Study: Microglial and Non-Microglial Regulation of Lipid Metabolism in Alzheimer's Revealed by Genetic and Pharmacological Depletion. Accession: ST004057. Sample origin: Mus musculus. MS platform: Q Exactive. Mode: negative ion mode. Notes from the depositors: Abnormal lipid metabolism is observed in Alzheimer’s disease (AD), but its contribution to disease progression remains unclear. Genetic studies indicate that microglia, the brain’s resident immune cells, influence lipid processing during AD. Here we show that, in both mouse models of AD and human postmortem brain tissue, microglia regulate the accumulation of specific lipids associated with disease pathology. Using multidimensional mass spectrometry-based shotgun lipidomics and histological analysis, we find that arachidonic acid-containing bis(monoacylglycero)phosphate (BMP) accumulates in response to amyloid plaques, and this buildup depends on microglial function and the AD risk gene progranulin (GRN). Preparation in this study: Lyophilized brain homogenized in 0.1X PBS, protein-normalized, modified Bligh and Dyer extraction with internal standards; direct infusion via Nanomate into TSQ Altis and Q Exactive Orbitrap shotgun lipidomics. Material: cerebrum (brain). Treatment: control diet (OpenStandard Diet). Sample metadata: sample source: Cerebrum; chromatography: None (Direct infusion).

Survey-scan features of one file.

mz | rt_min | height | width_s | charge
845.644 | 3.80 | 2.7e4 | 12 | -
667.322 | 3.80 | 2.7e4 | 7 | -
862.977 | 3.81 | 2.6e4 | 7 | -
970.840 | 3.81 | 2.2e4 | 3 | -
667.942 | 3.82 | 2.8e4 | 4 | -
680.361 | 3.82 | 2.6e4 | 13 | -
813.581 | 3.82 | 2.4e4 | 6 | -
888.478 | 3.82 | 2.3e4 | 4 | -
552.271 | 3.83 | 2.7e4 | 13 | -
712.985 | 3.84 | 2.3e4 | 6 | -
584.949 | 3.86 | 2.7e4 | 4 | -
820.560 | 3.86 | 2.6e4 | 4 | -
847.529 | 3.87 | 2.8e4 | 10 | -
893.534 | 3.88 | 2.7e4 | 6 | -
717.524 | 3.88 | 2.5e4 | 9 | -
584.354 | 3.89 | 2.3e4 | 5 | -
604.323 | 3.89 | 2.2e4 | 6 | -
615.521 | 3.90 | 2.9e4 | 8 | -
776.436 | 3.90 | 2.7e4 | 4 | -
823.529 | 3.90 | 2.7e4 | 13 | -
795.515 | 3.91 | 2.5e4 | 9 | -
562.934 | 3.91 | 2.5e4 | 7 | -
852.953 | 3.91 | 2.4e4 | 10 | -
888.478 | 3.91 | 2.2e4 | 6 | -
567.533 | 3.92 | 2.2e4 | 5 | -
893.619 | 3.93 | 2.1e4 | 4 | -
771.530 | 3.95 | 2.9e4 | 4 | -
836.844 | 3.95 | 2.2e4 | 3 | -
726.438 | 3.96 | 2.7e4 | 3 | -
720.400 | 3.96 | 2.7e4 | 3 | -
801.403 | 3.96 | 2.0e4 | 3 | -
841.928 | 3.98 | 2.2e4 | 5 | -
